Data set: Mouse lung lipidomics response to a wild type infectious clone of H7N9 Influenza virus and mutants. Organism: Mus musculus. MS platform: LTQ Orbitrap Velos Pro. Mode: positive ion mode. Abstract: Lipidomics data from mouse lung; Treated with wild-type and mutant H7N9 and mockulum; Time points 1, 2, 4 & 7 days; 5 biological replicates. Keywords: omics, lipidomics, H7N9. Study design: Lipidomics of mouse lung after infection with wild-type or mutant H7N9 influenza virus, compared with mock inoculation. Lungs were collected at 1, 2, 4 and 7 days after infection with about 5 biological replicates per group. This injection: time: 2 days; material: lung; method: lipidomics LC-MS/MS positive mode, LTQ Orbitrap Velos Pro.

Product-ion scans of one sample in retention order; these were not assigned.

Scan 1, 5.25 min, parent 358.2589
342.1712 <30%>
341.1894 <70%>
331.2885 <8%>
314.1679 <100%>
301.3280 <27%>
300.1791 <100%>
299.1688 <29%>
298.3720 <9%>
296.1392 <25%>
283.1321 <12%>
282.2198 <18%>
277.1495 <8%>
258.1595 <10%>
256.2931 <16%>
246.2133 <10%>
227.1241 <8%>
198.1148 <13%>
180.1889 <9%>
179.1592 <13%>
162.1261 <7%>
156.1391 <62%>
155.0313 <39%>
146.0221 <10%>
144.9965 <15%>
138.1014 <17%>
137.0910 <21%>
135.1417 <14%>
85.0774 <15%>

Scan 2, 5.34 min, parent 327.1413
251.0010 <4%>
233.0366 <3%>
174.9921 <32%>
98.9843 <100%>

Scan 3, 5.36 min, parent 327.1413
310.3444 <3%>
309.2182 <13%>
283.3183 <3%>
282.1713 <4%>
269.2303 <3%>
267.2637 <3%>
253.2660 <3%>
251.9315 <2%>
250.9999 <100%>
250.1363 <2%>
175.0690 <10%>

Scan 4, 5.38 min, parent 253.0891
235.1833 <100%>
225.2672 <4%>
217.2481 <19%>
211.0999 <14%>
210.2604 <2%>
207.1995 <13%>
195.8149 <3%>
195.0037 <14%>
193.1499 <4%>
183.1937 <3%>
177.0499 <6%>
175.2221 <4%>
167.2184 <3%>
164.1692 <2%>
161.1805 <2%>
151.1466 <7%>
147.1023 <2%>
143.1079 <3%>
141.1540 <4%>
137.1152 <2%>
127.1166 <2%>
123.1111 <5%>
111.1472 <6%>

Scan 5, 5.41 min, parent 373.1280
357.1127 <7%>
356.2963 <8%>
355.2156 <100%>
341.1649 <10%>
331.8929 <4%>
329.0684 <6%>
328.0943 <36%>
327.1021 <17%>
317.3391 <7%>
311.2589 <5%>
310.1763 <13%>
309.2813 <5%>
291.1328 <8%>
280.2266 <4%>
270.1644 <6%>
269.2545 <4%>
263.0962 <7%>
242.2181 <5%>
241.1501 <3%>
229.0081 <5%>
215.0920 <6%>
202.0617 <3%>
200.0674 <3%>
187.1170 <5%>
183.1306 <3%>
151.1495 <3%>
148.9779 <3%>
129.0287 <3%>

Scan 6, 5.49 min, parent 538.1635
417.0350 <86%>
416.0358 <12%>
415.0374 <5%>
361.0268 <19%>
360.0289 <5%>
359.0289 <8%>
346.9744 <31%>
345.9765 <10%>
344.9731 <12%>
343.0161 <16%>
341.0204 <8%>
328.9625 <8%>
301.0588 <100%>
300.0623 <41%>
299.0614 <99%>
283.0485 <83%>
282.0515 <31%>
281.0510 <77%>
225.0550 <6%>
223.0770 <13%>
221.0845 <9%>
174.1488 <7%>
169.0512 <7%>
167.0554 <20%>
151.0415 <26%>
150.0437 <15%>
149.0448 <92%>
147.0658 <7%>

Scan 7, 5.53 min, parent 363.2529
346.3021 <8%>
345.2932 <44%>
334.7476 <2%>
328.2119 <2%>
327.3344 <9%>
322.8375 <4%>
321.0318 <4%>
319.2221 <5%>
318.2488 <8%>
317.3828 <3%>
303.2348 <3%>
300.2405 <5%>
299.2043 <4%>
273.2521 <2%>
265.0877 <14%>
261.1852 <4%>
247.1284 <100%>
246.2856 <5%>
243.2012 <2%>
233.1760 <6%>
219.1273 <2%>
149.0762 <19%>
137.0385 <3%>

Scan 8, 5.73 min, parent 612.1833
420.9946 <8%>
417.0339 <8%>
415.0356 <6%>
402.9816 <16%>
400.9806 <4%>
357.0679 <100%>
356.0705 <36%>
355.0699 <59%>
346.9758 <4%>
301.0596 <13%>
300.0636 <7%>
299.0620 <15%>
287.0069 <21%>
286.8423 <3%>
286.0103 <9%>
285.0092 <22%>
283.0486 <8%>
282.0503 <4%>
281.0499 <9%>
268.9978 <3%>
266.9986 <5%>
241.0905 <6%>
239.0953 <11%>
223.0807 <13%>
222.0837 <5%>
221.0842 <25%>
167.0560 <5%>
149.0447 <20%>

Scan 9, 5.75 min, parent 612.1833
595.2603 <7%>
594.4007 <7%>
579.1740 <12%>
576.6802 <2%>
551.4636 <2%>
549.4182 <3%>
513.4098 <3%>
373.0830 <7%>
371.1103 <5%>
357.0544 <100%>
356.0270 <39%>
355.0253 <49%>
341.2626 <3%>
283.0031 <4%>
282.1101 <3%>
281.0497 <6%>
223.1115 <4%>
221.0607 <3%>

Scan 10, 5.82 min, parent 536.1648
503.1086 <2%>
415.0367 <48%>
359.0287 <15%>
355.0702 <2%>
344.9761 <25%>
341.0181 <12%>
326.9654 <7%>
299.0619 <100%>
281.0512 <85%>
239.0950 <6%>
225.0425 <5%>
223.0634 <11%>
221.0841 <14%>
167.0553 <12%>
149.0449 <58%>
147.0654 <4%>

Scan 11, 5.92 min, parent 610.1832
425.3260 <8%>
418.9954 <6%>
415.0368 <9%>
400.9843 <11%>
355.0698 <100%>
344.9763 <4%>
299.0616 <18%>
285.0096 <29%>
281.0513 <16%>
266.9993 <4%>
239.0947 <15%>
225.0422 <2%>
221.0841 <29%>
167.0556 <3%>
149.0448 <16%>

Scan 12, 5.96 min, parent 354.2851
337.2419 <36%>
336.2575 <7%>
309.2132 <8%>
175.1040 <71%>
103.0591 <100%>

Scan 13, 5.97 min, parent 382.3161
353.9883 <6%>
326.3069 <6%>
281.1514 <7%>
250.1118 <17%>
232.1174 <31%>
210.0377 <6%>
151.1258 <8%>
132.8654 <6%>
103.0755 <100%>
91.0068 <6%>

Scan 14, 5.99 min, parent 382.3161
366.0977 <3%>
365.2847 <17%>
364.1726 <30%>
347.2701 <9%>
346.3202 <3%>
338.2798 <9%>
337.3005 <39%>
336.2110 <4%>
324.0476 <3%>
323.1393 <9%>
319.2678 <11%>
305.1515 <3%>
301.2709 <3%>
267.1353 <2%>
242.2155 <4%>
238.0805 <2%>
232.2924 <5%>
210.2216 <3%>
175.0888 <56%>
103.0366 <100%>

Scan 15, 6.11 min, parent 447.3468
431.0979 <75%>
430.1900 <8%>
429.1361 <12%>
419.3240 <2%>
412.1380 <2%>
411.1277 <2%>
403.2321 <6%>
402.2415 <11%>
401.3452 <4%>
398.8945 <3%>
387.7423 <3%>
384.1207 <6%>
365.3884 <4%>
363.0054 <2%>
343.0891 <3%>
333.3403 <2%>
329.1286 <2%>
307.2343 <39%>
289.1974 <100%>
149.1097 <6%>
141.0118 <74%>
99.1080 <20%>
85.0547 <20%>

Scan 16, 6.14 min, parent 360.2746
344.1601 <9%>
343.2591 <44%>
333.3032 <6%>
327.1075 <5%>
319.8641 <8%>
318.9744 <4%>
316.2477 <24%>
315.2828 <8%>
303.2726 <10%>
302.1393 <100%>
301.1674 <34%>
298.1076 <16%>
284.1828 <59%>
283.1860 <21%>
280.0891 <3%>
261.1537 <7%>
251.0354 <4%>
200.1388 <10%>
199.1938 <9%>
182.1872 <15%>
181.2040 <9%>
164.1608 <4%>
163.1437 <12%>
146.0303 <18%>
145.0060 <51%>
123.0845 <4%>
86.0996 <11%>
85.0843 <40%>

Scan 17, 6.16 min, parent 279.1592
261.1640 <61%>
251.0823 <4%>
243.1480 <8%>
237.9765 <5%>
235.1543 <4%>
223.1632 <6%>
221.1689 <4%>
219.1150 <5%>
209.1102 <3%>
204.9756 <100%>
203.2088 <2%>
181.2030 <3%>
166.9648 <7%>
165.0783 <3%>
163.0798 <17%>
151.1363 <3%>
148.9908 <22%>
137.0624 <3%>
99.0335 <3%>

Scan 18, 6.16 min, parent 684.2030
631.1869 <3%>
571.9464 <3%>
446.6959 <3%>
429.0939 <5%>
418.9956 <10%>
404.8907 <3%>
400.9841 <16%>
359.0284 <100%>
355.0689 <25%>
352.0351 <3%>
344.9675 <3%>
341.0175 <63%>
324.9878 <6%>
299.0614 <21%>
285.0093 <41%>
281.0513 <20%>
276.8955 <3%>
266.9998 <7%>
239.0941 <18%>
225.0426 <37%>
223.0629 <4%>
221.0840 <45%>
207.0323 <4%>
194.0046 <2%>
167.0550 <7%>
149.0447 <45%>
148.9897 <2%>
147.0652 <6%>

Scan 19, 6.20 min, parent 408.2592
391.2539 <31%>
390.2308 <93%>
376.3039 <6%>
363.1899 <100%>
350.3160 <8%>
346.3206 <13%>
345.1581 <61%>
334.3866 <12%>
329.2694 <7%>
278.2656 <9%>
259.0388 <7%>
258.2415 <6%>
247.1326 <13%>
187.1819 <6%>
179.1037 <7%>
171.0539 <11%>
169.1233 <6%>
159.1394 <11%>
157.0060 <6%>
139.1612 <7%>
126.1363 <6%>
123.0737 <13%>
113.0318 <10%>
111.0638 <6%>
109.1294 <8%>
100.1165 <6%>
99.0669 <18%>
97.1217 <15%>

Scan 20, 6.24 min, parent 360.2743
360.2754 <78%>
343.2390 <6%>
342.2504 <4%>
315.0874 <14%>
302.1058 <2%>
301.1530 <100%>
297.1604 <7%>
283.1692 <49%>
204.1355 <2%>
199.1290 <10%>
181.1075 <21%>
163.1009 <9%>
157.0947 <3%>
144.9672 <40%>
144.1264 <4%>
103.1063 <4%>
85.0178 <34%>

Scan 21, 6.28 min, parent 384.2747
384.2784 <100%>
367.2375 <6%>
366.3116 <25%>
354.3427 <3%>
340.2008 <6%>
339.1742 <29%>
337.1931 <22%>
326.1898 <3%>
325.1127 <29%>
321.2599 <5%>
307.1914 <12%>
226.7914 <5%>
223.1320 <13%>
205.2344 <16%>
198.9279 <3%>
187.1168 <15%>
181.1209 <15%>
177.1763 <8%>
175.0296 <24%>
163.0856 <62%>
145.1239 <10%>
135.1332 <3%>
123.1452 <3%>
121.0786 <5%>
107.1191 <3%>
103.0289 <21%>
85.0411 <13%>
81.1099 <3%>

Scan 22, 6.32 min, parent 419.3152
402.2289 <10%>
401.1746 <28%>
387.1584 <6%>
383.8908 <5%>
377.2293 <3%>
375.2583 <5%>
374.3743 <21%>
361.2782 <6%>
359.1094 <6%>
356.2960 <9%>
345.2339 <7%>
341.1393 <3%>
338.0873 <5%>
337.1164 <3%>
315.3385 <3%>
313.9859 <7%>
293.1604 <43%>
275.1303 <100%>
274.3202 <15%>
263.1897 <5%>
247.1620 <4%>
240.1553 <5%>
225.1283 <4%>
198.0377 <3%>
195.0703 <3%>
149.0826 <14%>
127.0717 <66%>
85.0589 <25%>

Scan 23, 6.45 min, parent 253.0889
235.8926 <5%>
235.1768 <100%>
225.1112 <4%>
221.0168 <3%>
211.8214 <5%>
211.0659 <25%>
207.1650 <9%>
197.0972 <9%>
196.1120 <2%>
195.0926 <25%>
194.2486 <3%>
193.0592 <14%>
177.1468 <8%>
175.1293 <8%>
169.0718 <2%>
165.1871 <3%>
161.1022 <3%>
147.1195 <5%>
141.1465 <2%>
125.1078 <2%>
120.9986 <4%>
98.9297 <4%>

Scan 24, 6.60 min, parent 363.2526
346.1176 <12%>
345.0967 <28%>
331.3082 <3%>
321.8983 <2%>
317.2466 <2%>
315.9463 <2%>
307.0461 <6%>
305.0521 <2%>
303.1898 <7%>
301.0345 <4%>
300.3534 <2%>
289.1938 <2%>
265.1409 <22%>
261.1642 <2%>
259.0625 <2%>
247.0214 <100%>
233.1285 <3%>
148.9016 <19%>
99.1081 <29%>

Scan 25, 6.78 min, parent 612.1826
595.2994 <8%>
594.6533 <7%>
593.8060 <2%>
590.3031 <2%>
579.1909 <13%>
567.2644 <5%>
549.4144 <6%>
531.4891 <2%>
427.3287 <6%>
417.1151 <3%>
373.1327 <10%>
372.1394 <2%>
371.1716 <4%>
358.2391 <3%>
357.0517 <100%>
356.0919 <39%>
355.1045 <62%>
283.1233 <4%>
281.9407 <2%>
281.1050 <4%>
267.0344 <4%>
222.0799 <4%>
221.1000 <10%>

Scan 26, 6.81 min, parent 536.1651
503.1077 <3%>
415.0365 <48%>
359.0284 <16%>
355.0691 <2%>
344.9762 <21%>
341.0177 <12%>
326.9658 <7%>
299.0617 <100%>
281.0511 <83%>
239.0947 <6%>
225.0427 <4%>
223.0634 <11%>
221.0841 <12%>
167.0552 <11%>
149.0448 <55%>
147.0658 <5%>

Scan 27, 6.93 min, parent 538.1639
505.1081 <9%>
417.0343 <83%>
416.0370 <14%>
415.0348 <9%>
361.0271 <22%>
360.0314 <6%>
359.0280 <9%>
346.9732 <32%>
345.9736 <8%>
344.9738 <8%>
343.0163 <14%>
328.9621 <11%>
301.0587 <100%>
300.0623 <41%>
299.0616 <84%>
283.0481 <85%>
282.0516 <34%>
281.0509 <72%>
225.0594 <10%>
223.0663 <11%>
222.0856 <5%>
221.0839 <15%>
167.0553 <18%>
151.0417 <25%>
150.0441 <10%>
149.0448 <80%>
147.0645 <7%>
113.0601 <5%>

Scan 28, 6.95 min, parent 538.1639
521.1392 <100%>
520.4854 <17%>
505.0354 <35%>
493.2587 <4%>
282.9798 <10%>
281.9336 <5%>
280.9643 <6%>

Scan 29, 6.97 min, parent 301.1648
299.1097 <4%>
283.1678 <4%>
283.0754 <6%>
278.8000 <4%>
277.9118 <3%>
265.1658 <3%>
257.7771 <3%>
255.2037 <3%>
251.0340 <4%>
240.2318 <100%>
166.9024 <3%>
142.1428 <3%>

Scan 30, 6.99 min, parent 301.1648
299.1912 <4%>
284.2146 <22%>
283.1733 <41%>
265.1750 <5%>
259.9894 <7%>
259.2314 <5%>
257.0323 <3%>
256.2188 <15%>
255.0971 <15%>
243.1429 <5%>
241.0756 <7%>
240.1547 <100%>
231.1361 <2%>
229.2093 <2%>
223.1817 <2%>
213.1030 <3%>
205.0141 <2%>
201.0924 <3%>
189.1888 <2%>
187.0506 <3%>
171.0365 <5%>
151.0196 <2%>
147.1094 <3%>
97.0579 <3%>
